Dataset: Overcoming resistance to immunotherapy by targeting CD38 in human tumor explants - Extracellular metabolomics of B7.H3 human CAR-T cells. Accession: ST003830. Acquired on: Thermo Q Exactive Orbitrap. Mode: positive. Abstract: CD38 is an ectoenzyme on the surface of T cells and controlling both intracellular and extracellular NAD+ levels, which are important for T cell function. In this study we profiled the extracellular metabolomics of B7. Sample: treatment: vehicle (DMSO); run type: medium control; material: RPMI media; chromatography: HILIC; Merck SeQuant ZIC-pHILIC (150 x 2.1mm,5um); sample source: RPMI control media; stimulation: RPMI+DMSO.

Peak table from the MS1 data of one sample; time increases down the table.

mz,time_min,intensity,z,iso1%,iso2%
238.130,0.81,5.0e5,-,-,-
223.119,0.81,4.8e5,-,-,-
153.114,0.81,4.8e5,-,-,-
185.104,0.81,4.7e5,-,-,-
204.125,0.81,4.7e5,-,-,-
236.114,0.81,4.7e5,-,-,-
224.114,0.81,4.6e5,-,-,-
127.050,0.81,4.6e5,-,-,-
192.125,0.81,4.3e5,-,-,-
222.135,0.81,4.3e5,-,-,-
189.114,0.81,4.2e5,-,-,-
247.130,0.81,4.2e5,-,-,-
171.088,0.81,4.1e5,-,-,-
216.124,0.81,4.1e5,-,-,-
172.108,0.81,4.1e5,-,-,-
233.115,0.81,4.0e5,-,-,-
116.082,0.81,4.0e5,-,-,-
222.099,0.81,4.0e5,-,-,-
199.119,0.81,3.9e5,-,-,-
182.104,0.81,3.9e5,-,-,-
196.108,0.81,3.8e5,-,-,-
192.088,0.81,3.8e5,-,-,-
210.099,0.81,3.8e5,-,-,-
186.088,0.81,3.7e5,-,-,-
246.135,0.81,3.7e5,-,-,-
221.104,0.81,3.7e5,-,-,-
98.071,0.89,1.9e6,-,-,-
128.082,1.13,3.6e6,-,-,-
152.082,1.13,3.6e6,-,-,-
168.113,1.13,3.6e6,-,-,-
126.103,1.13,3.5e6,-,-,-
169.109,1.13,3.4e6,-,-,-
166.098,1.13,3.4e6,1,8,-
139.098,1.13,3.4e6,-,-,-
181.109,1.13,3.3e6,-,-,-
170.093,1.13,3.2e6,-,-,-
149.082,1.13,3.0e6,-,-,-
125.082,1.13,3.0e6,-,-,-
138.066,1.13,2.9e6,-,-,-
115.087,1.13,2.9e6,-,-,-
138.103,1.13,2.9e6,-,-,-
113.071,1.13,2.9e6,-,-,-
194.104,1.13,2.7e6,-,-,-
117.066,1.13,2.7e6,-,-,-
114.066,1.13,2.7e6,-,-,-
220.120,1.13,2.7e6,-,-,-
165.077,1.13,2.6e6,-,-,-
127.087,1.13,2.6e6,-,-,-
207.124,1.13,2.5e6,-,-,-
208.120,1.13,2.5e6,-,-,-
197.104,1.13,2.4e6,-,-,-
165.114,1.13,2.4e6,-,-,-
142.098,1.13,2.4e6,-,-,-
123.067,1.13,2.4e6,-,-,-
144.113,1.13,2.3e6,-,-,-
150.103,1.13,2.3e6,-,-,-
141.077,1.13,2.2e6,-,-,-
206.104,1.13,2.1e6,-,-,-
153.077,1.13,2.1e6,-,-,-
178.109,1.13,2.1e6,-,-,-
111.092,1.13,2.1e6,-,-,-
164.093,1.13,2.0e6,-,-,-
175.098,1.13,2.0e6,-,-,-
209.104,1.13,2.0e6,-,-,-
177.114,1.13,2.0e6,-,-,-
195.124,1.13,2.0e6,-,-,-
183.088,1.13,1.9e6,-,-,-
131.082,1.13,1.9e6,-,-,-
182.093,1.13,1.9e6,-,-,-
184.108,1.13,1.9e6,-,-,-
211.119,1.13,1.9e6,-,-,-
191.093,1.13,1.8e6,-,-,-
152.093,1.13,1.8e6,-,-,-
195.088,1.13,1.8e6,-,-,-
183.124,1.13,1.8e6,-,-,-
148.087,1.13,1.7e6,-,-,-
164.082,1.13,1.7e6,-,-,-
124.051,1.13,1.7e6,-,-,-
142.061,1.13,1.7e6,-,-,-
168.077,1.13,1.7e6,-,-,-
232.119,1.13,1.6e6,-,-,-
205.109,1.13,1.6e6,-,-,-
202.109,1.13,1.6e6,-,-,-
153.114,1.13,1.6e6,-,-,-
236.114,1.13,1.5e6,-,-,-
176.093,1.13,1.5e6,-,-,-
143.082,1.13,1.5e6,-,-,-
111.055,1.13,1.5e6,-,-,-
224.114,1.13,1.5e6,-,-,-
129.102,1.13,1.5e6,-,-,-
223.119,1.13,1.5e6,-,-,-
217.120,1.13,1.5e6,-,-,-
145.097,1.13,1.4e6,-,-,-
172.108,1.13,1.4e6,-,-,-
150.066,1.13,1.4e6,-,-,-
141.066,1.13,1.4e6,-,-,-
139.087,1.13,1.4e6,-,-,-
171.088,1.13,1.4e6,-,-,-
222.135,1.13,1.3e6,-,-,-
234.135,1.13,1.3e6,-,-,-
